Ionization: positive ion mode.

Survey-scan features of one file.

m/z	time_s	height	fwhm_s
301.078	428	4.5e1	3
360.281	429	6.3e1	4
692.376	429	3.0e1	4
764.297	429	1.7e1	5
346.267	429	7.2e1	4
365.149	429	7.1e1	3
235.176	429	6.6e1	3
708.380	429	6.4e1	4
159.123	429	6.3e1	4
1091.525	429	5.6e1	3
307.093	429	5.6e1	5
621.446	429	5.5e1	3
177.132	429	4.9e1	4
487.352	429	3.8e1	3
692.362	429	3.6e1	4
135.120	429	3.5e1	4
295.230	429	2.9e1	4
1094.536	429	2.9e1	3
107.087	429	2.7e1	3
171.109	429	2.1e1	4
239.189	429	1.9e1	4
367.192	430	7.2e1	4
159.120	430	6.9e1	4
311.229	430	5.9e1	4
196.149	430	5.2e1	4
603.438	430	5.0e1	4
133.107	430	3.5e1	4
382.158	430	3.3e1	3
328.256	430	2.5e1	3
265.218	430	2.5e1	4
387.156	430	3.7e1	4
709.397	430	3.5e1	3
585.426	430	3.5e1	3
557.168	431	4.3e1	4
267.072	431	3.6e1	5
497.152	432	4.7e1	4
111.989	432	2.4e1	9
112.019	433	3.8e1	25
675.243	433	2.1e1	3
598.329	434	2.2e1	4
141.962	435	3.8e1	5
111.523	435	1.6e1	4
241.890	436	1.5e1	4
128.955	436	6.6e1	25
113.968	437	6.9e1	49
186.964	437	5.0e1	15
154.998	437	1.6e1	8
112.962	438	2.1e1	4
169.982	438	1.7e1	9
110.021	439	2.4e1	17
331.092	441	2.4e1	6
171.995	441	1.8e1	6
169.986	441	1.6e1	7
111.989	442	1.9e1	4
115.966	442	1.9e1	4
473.140	444	2.8e1	5
396.229	444	4.7e1	3
127.044	445	1.6e1	4
141.966	445	3.8e1	7
169.985	446	1.9e1	3
130.014	446	1.6e1	4
156.975	448	1.8e1	4
141.964	450	4.2e1	22
130.011	450	1.6e1	5
510.198	451	2.8e1	4
323.091	451	6.9e1	5
211.138	452	3.4e1	3
158.009	452	2.6e1	5
183.142	452	1.5e1	3
111.985	452	2.3e1	13
115.969	453	1.9e1	9
384.176	454	2.6e1	6
362.300	455	5.9e1	4
426.184	455	4.6e1	4
313.245	455	3.4e1	3
625.475	455	3.2e1	4
171.108	455	3.1e1	4
1100.574	455	2.4e1	3
388.178	455	2.1e1	5
683.481	455	6.1e1	4
133.105	455	4.0e1	4
135.119	455	4.0e1	2
257.235	455	3.3e1	5
389.170	455	3.3e1	5
151.118	455	3.1e1	5
167.149	455	3.0e1	5
779.323	455	1.8e1	3
557.166	455	1.7e1	3
594.291	455	1.5e1	5
348.280	456	6.5e1	4
196.149	456	6.4e1	4
354.247	456	6.1e1	5
1097.570	456	3.6e1	4
151.114	456	2.7e1	5
384.168	456	2.0e1	5
851.552	456	2.0e1	4
330.272	456	1.6e1	4
712.411	456	5.4e1	4
369.208	456	5.2e1	4
1098.565	456	4.5e1	3
